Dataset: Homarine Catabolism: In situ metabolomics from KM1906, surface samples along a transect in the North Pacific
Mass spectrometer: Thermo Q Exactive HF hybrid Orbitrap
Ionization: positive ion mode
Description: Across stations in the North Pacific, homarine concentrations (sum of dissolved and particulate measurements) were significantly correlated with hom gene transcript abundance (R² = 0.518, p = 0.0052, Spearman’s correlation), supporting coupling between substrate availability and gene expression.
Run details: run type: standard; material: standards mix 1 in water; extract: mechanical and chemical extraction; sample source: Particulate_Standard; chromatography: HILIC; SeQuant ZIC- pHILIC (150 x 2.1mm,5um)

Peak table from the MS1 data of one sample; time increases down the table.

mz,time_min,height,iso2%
167.093,8.88,3.2e4,-
118.123,8.88,3.0e4,-
114.067,8.88,2.4e4,-
125.107,8.90,6.6e4,-
439.104,8.90,4.8e4,-
252.108,8.90,2.9e4,-
247.176,8.91,1.1e5,-
147.113,8.91,5.1e4,-
129.102,8.93,4.2e4,-
137.984,8.93,3.3e4,-
170.027,8.94,5.3e4,-
268.097,8.94,4.0e4,-
115.095,8.94,3.2e4,-
188.450,8.96,4.1e4,-
189.800,8.96,3.2e4,-
227.303,8.97,6.2e4,-
95.019,8.97,3.6e4,-
98.060,8.99,3.4e4,-
84.045,8.99,3.4e4,-
89.060,8.99,2.6e4,-
90.526,9.00,4.7e4,-
68.050,9.00,4.0e4,-
109.101,9.00,3.6e4,-
253.121,9.00,3.1e4,-
227.079,9.02,7.9e4,-
178.123,9.02,4.1e4,-
359.093,9.02,4.1e4,-
369.135,9.02,4.1e4,-
419.316,9.02,3.9e4,-
227.212,9.02,3.8e4,-
680.480,9.02,3.2e4,-
267.101,9.03,5.6e4,-
178.986,9.03,4.3e4,-
355.368,9.03,2.5e4,-
327.159,9.05,4.8e4,-
238.104,9.05,3.8e4,-
227.183,9.05,3.2e4,-
100.040,9.05,3.2e4,-
127.075,9.05,2.9e4,-
439.140,9.06,4.1e4,-
115.747,9.06,3.5e4,-
114.066,9.06,3.1e4,-
84.012,9.08,1.1e5,-
194.048,9.08,5.3e4,-
230.248,9.08,5.3e4,-
469.115,9.08,4.3e4,-
209.153,9.08,3.2e4,-
93.045,9.08,2.6e4,-
261.121,9.09,6.4e4,-
61.048,9.09,3.8e4,-
219.059,9.09,2.6e4,-
427.104,9.11,3.7e4,-
241.067,9.11,3.5e4,-
200.041,9.11,3.3e4,-
371.327,9.11,2.8e4,-
185.077,9.11,2.6e4,-
187.144,9.12,4.0e4,-
108.081,9.12,3.6e4,-
340.083,9.12,2.8e4,-
104.037,9.12,2.8e4,-
169.122,9.12,2.5e4,-
436.342,9.12,2.4e4,-
105.068,9.12,2.4e4,-
165.051,9.14,6.3e4,-
226.108,9.14,3.4e4,-
329.153,9.14,3.2e4,-
396.395,9.14,3.0e4,-
294.206,9.14,2.8e4,-
107.086,9.14,2.5e4,-
138.027,9.15,2.9e4,-
128.107,9.15,2.8e4,-
96.958,9.15,2.6e4,-
199.169,9.17,4.0e4,-
227.298,9.17,3.3e4,-
142.996,9.17,2.4e4,-
193.002,9.18,3.9e4,-
240.033,9.18,3.5e4,-
87.056,9.18,3.2e4,-
248.170,9.20,3.7e4,-
97.040,9.21,6.8e4,-
120.056,9.21,6.6e4,-
96.056,9.21,5.9e4,-
85.051,9.21,5.0e4,-
111.056,9.23,4.7e4,-
95.546,9.23,4.5e4,-
536.165,9.23,3.0e4,-
107.061,9.23,3.0e4,-
126.066,9.23,2.9e4,-
97.051,9.23,2.7e4,-
207.018,9.24,4.6e4,-
284.295,9.24,2.4e4,-
244.118,9.26,5.3e4,-
159.022,9.26,4.4e4,-
70.041,9.26,3.6e4,-
84.056,9.26,3.5e4,-
265.111,9.26,2.5e4,-
97.076,9.28,5.6e4,-
212.165,9.28,4.1e4,-
137.057,9.28,4.0e4,-
164.136,9.28,3.5e4,-
145.985,9.28,3.3e4,-
66.035,9.28,3.2e4,-
366.373,9.28,2.8e4,-
101.060,9.28,2.6e4,-
139.112,9.28,2.5e4,-
133.061,9.29,4.4e4,-
234.185,9.29,3.9e4,-
201.018,9.29,3.4e4,-
198.089,9.29,3.3e4,-
294.951,9.29,3.0e4,-
140.143,9.29,2.9e4,-
176.092,9.29,2.7e4,-
145.097,9.29,2.5e4,-
205.086,9.29,2.5e4,-
148.112,9.29,2.5e4,-
208.169,9.29,2.4e4,-
304.150,9.31,9.0e4,-
153.077,9.31,3.1e4,-
227.018,9.31,3.0e4,-
213.077,9.31,2.7e4,-
489.103,9.31,2.7e4,-
113.046,9.31,2.7e4,-
138.066,9.31,2.6e4,-
636.112,9.32,8.9e4,-
409.095,9.32,4.9e4,-
271.274,9.32,4.3e4,-
316.285,9.32,2.6e4,-
110.060,9.32,2.6e4,-
144.081,9.32,2.6e4,-
95.050,9.34,8.8e4,-
202.144,9.34,3.2e4,-
463.106,9.34,2.9e4,-
89.035,9.34,2.6e4,-
408.100,9.35,7.7e4,-
250.074,9.35,6.2e4,-
448.125,9.35,5.8e4,-
124.004,9.35,4.0e4,-
360.180,9.35,4.0e4,-
178.123,9.35,3.3e4,-
114.111,9.35,3.2e4,-
288.290,9.35,3.1e4,-
140.997,9.35,2.8e4,-
391.961,9.35,2.7e4,-
166.071,9.37,4.8e4,-
184.030,9.37,2.6e4,-
425.267,9.37,2.6e4,-
138.091,9.37,2.5e4,-
144.077,9.37,2.5e4,-
234.133,9.37,2.4e4,-
134.027,9.38,3.7e4,-
95.546,9.38,3.4e4,-
103.087,9.40,4.1e4,-
85.077,9.40,3.5e4,-
470.107,9.40,3.0e4,-
155.107,9.40,2.8e4,-
146.092,9.40,2.8e4,-
108.045,9.40,2.7e4,-
384.358,9.40,2.7e4,-
170.118,9.40,2.6e4,-
227.200,9.40,2.6e4,-
137.065,9.41,3.2e4,-
128.954,9.41,2.6e4,-
693.163,9.43,7.4e4,-
99.056,9.43,5.0e4,-
343.154,9.43,4.8e4,-
229.199,9.43,3.9e4,-
191.164,9.43,3.2e4,-
106.075,9.43,2.8e4,-
127.087,9.43,2.7e4,-
76.076,9.43,2.6e4,-
227.175,9.43,2.4e4,-
598.214,9.44,4.9e4,-
334.090,9.44,3.5e4,-
578.206,9.46,4.7e4,-
464.103,9.46,3.3e4,-
203.139,9.46,3.0e4,-
336.123,9.46,3.0e4,-
227.018,9.49,3.4e4,-
99.532,9.49,3.1e4,-
259.950,9.49,2.6e4,-
100.040,9.50,2.7e4,-
62.982,9.52,3.3e4,-
143.030,9.53,2.9e4,-
108.081,9.53,2.8e4,-
318.975,9.53,2.6e4,-
288.290,9.53,2.6e4,-
241.003,9.55,3.0e4,-
198.149,9.55,2.7e4,-
300.977,9.56,4.0e4,-
140.037,9.56,3.4e4,-
170.118,9.56,3.4e4,-
143.082,9.58,1.0e5,-
101.060,9.58,2.6e4,-
141.091,9.58,2.5e4,-
143.154,9.59,3.3e4,-
310.044,9.59,2.8e4,-
125.082,9.59,2.4e4,-
84.012,9.61,1.0e5,-
182.027,9.61,2.8e4,-
85.077,9.61,2.6e4,-
370.046,9.62,6.2e4,-
98.097,9.62,3.8e4,-
131.118,9.62,3.5e4,-
167.107,9.62,3.2e4,-
172.152,9.62,2.5e4,-
180.062,9.64,8.2e4,-
97.017,9.64,6.3e4,-
189.113,9.64,4.1e4,-
357.098,9.64,3.8e4,-
201.039,9.64,3.6e4,-
265.112,9.64,3.6e4,-
101.108,9.64,3.5e4,-
183.062,9.64,3.5e4,-
120.972,9.64,2.8e4,-
93.045,9.64,2.5e4,-
243.207,9.64,2.5e4,-
95.050,9.65,8.8e4,-
151.096,9.65,3.4e4,-
123.007,9.65,3.1e4,-
63.064,9.65,2.7e4,-
106.053,9.68,3.0e4,-
241.059,9.68,2.8e4,-
83.536,9.70,4.4e4,-
185.077,9.70,3.1e4,-
213.093,9.70,2.9e4,-
284.295,9.70,2.7e4,-
103.059,9.70,2.6e4,-
382.130,9.71,1.0e5,-
115.095,9.71,4.2e4,-
167.047,9.71,4.1e4,-
294.952,9.71,3.9e4,-
396.395,9.71,3.7e4,-
396.037,9.71,3.1e4,-
187.126,9.71,3.0e4,-
105.069,9.71,2.9e4,-
359.138,9.73,4.2e4,-
369.135,9.73,3.6e4,-
98.985,9.73,3.4e4,-
199.180,9.74,5.2e4,-
88.050,9.74,4.6e4,-
314.147,9.74,4.4e4,-
89.060,9.74,4.0e4,-
118.123,9.74,3.6e4,-
147.080,9.74,3.2e4,-
250.051,9.76,4.4e4,-
239.021,9.76,4.4e4,-
161.578,9.77,3.6e4,-
138.027,9.77,3.4e4,-
365.105,9.79,6.2e4,-
320.109,9.79,3.5e4,-
411.989,9.79,3.4e4,-
87.064,9.79,3.2e4,-
91.051,9.80,2.9e4,-
103.039,9.82,9.2e4,-
95.049,9.82,8.7e4,-
227.299,9.82,7.6e4,-
263.074,9.82,7.2e4,-
288.101,9.82,4.0e4,-
236.073,9.82,3.7e4,-
98.985,9.82,2.9e4,-
222.047,9.83,8.0e4,-
216.095,9.83,6.4e4,-
150.027,9.83,6.2e4,-
329.280,9.83,4.3e4,-
73.065,9.83,3.5e4,-
165.062,9.85,5.4e4,-
226.021,9.85,3.8e4,-
123.992,9.85,3.1e4,-
90.055,9.86,4.3e4,-
143.011,9.86,3.9e4,-
236.113,9.88,6.0e4,-
316.188,9.88,4.9e4,-
96.055,9.88,3.0e4,-
146.577,9.89,6.9e4,-
140.004,9.89,6.4e4,-
90.526,9.89,6.3e4,-
67.042,9.89,4.5e4,-
60.082,9.91,8.1e4,-
128.071,9.91,5.8e4,-
146.577,9.92,9.4e4,-
145.660,9.92,9.1e4,-
165.064,9.92,5.1e4,-
115.095,9.92,4.7e4,-
278.995,9.94,1.1e5,-
227.296,9.94,8.3e4,-
180.159,9.94,7.4e4,-
146.211,9.95,5.1e4,-
101.985,9.95,3.8e4,-
253.104,9.97,5.0e4,-
108.045,9.97,5.0e4,-
228.232,9.97,4.4e4,-
120.056,9.97,3.4e4,-
343.295,9.98,6.2e4,-
355.934,9.98,4.5e4,-
97.076,9.98,4.4e4,-
151.096,9.98,3.6e4,-
124.037,10.00,7.0e4,-
430.067,10.01,1.1e5,-
216.095,10.01,4.5e4,-
101.108,10.01,3.5e4,-
114.055,10.03,9.7e4,-
475.125,10.03,4.8e4,-
160.023,10.03,4.5e4,-
297.093,10.03,4.3e4,-
103.087,10.03,4.2e4,-
193.002,10.03,3.5e4,-
97.029,10.04,8.8e4,-
236.073,10.04,5.0e4,-
91.042,10.04,5.0e4,-
60.058,10.06,1.1e5,-
140.004,10.06,7.2e4,-
85.029,10.06,6.8e4,-
340.083,10.06,5.2e4,-
230.140,10.06,4.9e4,-
195.088,10.06,2.8e4,-
95.050,10.07,9.2e4,-
72.045,10.07,8.3e4,-
391.174,10.07,7.9e4,-
127.039,10.07,5.0e4,-
199.054,10.07,3.6e4,-
216.095,10.07,3.5e4,-
198.185,10.07,3.4e4,-
95.019,10.07,3.2e4,-
318.975,10.07,3.1e4,-
204.053,10.09,9.3e4,-
137.984,10.09,5.3e4,-
111.068,10.09,4.2e4,-
164.136,10.09,3.7e4,-
419.315,10.09,3.4e4,-
203.103,10.09,2.9e4,-
199.006,10.09,2.9e4,-
452.049,10.09,2.8e4,-
160.181,10.09,2.5e4,-
61.048,10.09,2.5e4,-
243.095,10.10,6.2e4,-
229.072,10.10,4.5e4,-
230.248,10.10,4.3e4,-
340.348,10.10,3.2e4,-
217.089,10.12,7.8e4,-
234.185,10.12,3.8e4,-
181.084,10.12,3.0e4,-
66.035,10.12,2.7e4,-
182.091,10.13,7.9e4,-
227.293,10.13,5.0e4,-
95.086,10.13,4.8e4,-
270.148,10.13,3.2e4,-
142.035,10.15,5.3e4,-
138.055,10.15,4.3e4,-
187.144,10.15,4.1e4,-
143.055,10.15,2.6e4,-
392.287,10.16,6.5e4,-
315.104,10.16,4.3e4,-
258.064,10.16,2.8e4,-
127.087,10.16,2.8e4,-
98.985,10.16,2.7e4,-
101.026,10.18,7.1e4,-
401.124,10.18,4.0e4,-
227.212,10.18,3.7e4,-
209.153,10.18,3.1e4,-
189.114,10.18,2.6e4,-
83.018,10.18,2.5e4,-
227.298,10.19,4.2e4,-
124.025,10.19,3.1e4,-
142.004,10.19,3.0e4,-
140.037,10.19,3.0e4,-
128.107,10.19,2.9e4,-
126.066,10.19,2.6e4,-
116.002,10.21,7.7e4,-
251.985,10.21,6.2e4,-
305.059,10.21,4.7e4,-
125.107,10.21,3.7e4,-
184.029,10.21,3.5e4,-
300.977,10.21,3.4e4,-
172.097,10.21,3.3e4,-
315.300,10.21,3.3e4,-
107.061,10.21,3.1e4,-
129.102,10.21,2.7e4,-
153.091,10.21,2.6e4,-
87.064,10.21,2.6e4,-
98.097,10.22,4.1e4,-
165.058,10.22,4.1e4,-
396.395,10.22,3.3e4,-
340.348,10.22,3.1e4,-
368.425,10.22,3.0e4,-
329.280,10.22,2.8e4,-
200.042,10.22,2.7e4,-
101.060,10.22,2.7e4,-
97.017,10.24,6.2e4,-
139.050,10.24,4.7e4,-
199.169,10.24,4.0e4,-
357.099,10.24,3.3e4,-
199.053,10.24,3.0e4,-
284.079,10.25,5.3e4,-
241.019,10.25,3.5e4,-
369.135,10.25,2.8e4,-
104.037,10.25,2.5e4,-
95.050,10.27,9.2e4,-
536.165,10.27,2.5e4,-
354.099,10.29,6.4e4,-
316.188,10.29,2.9e4,-
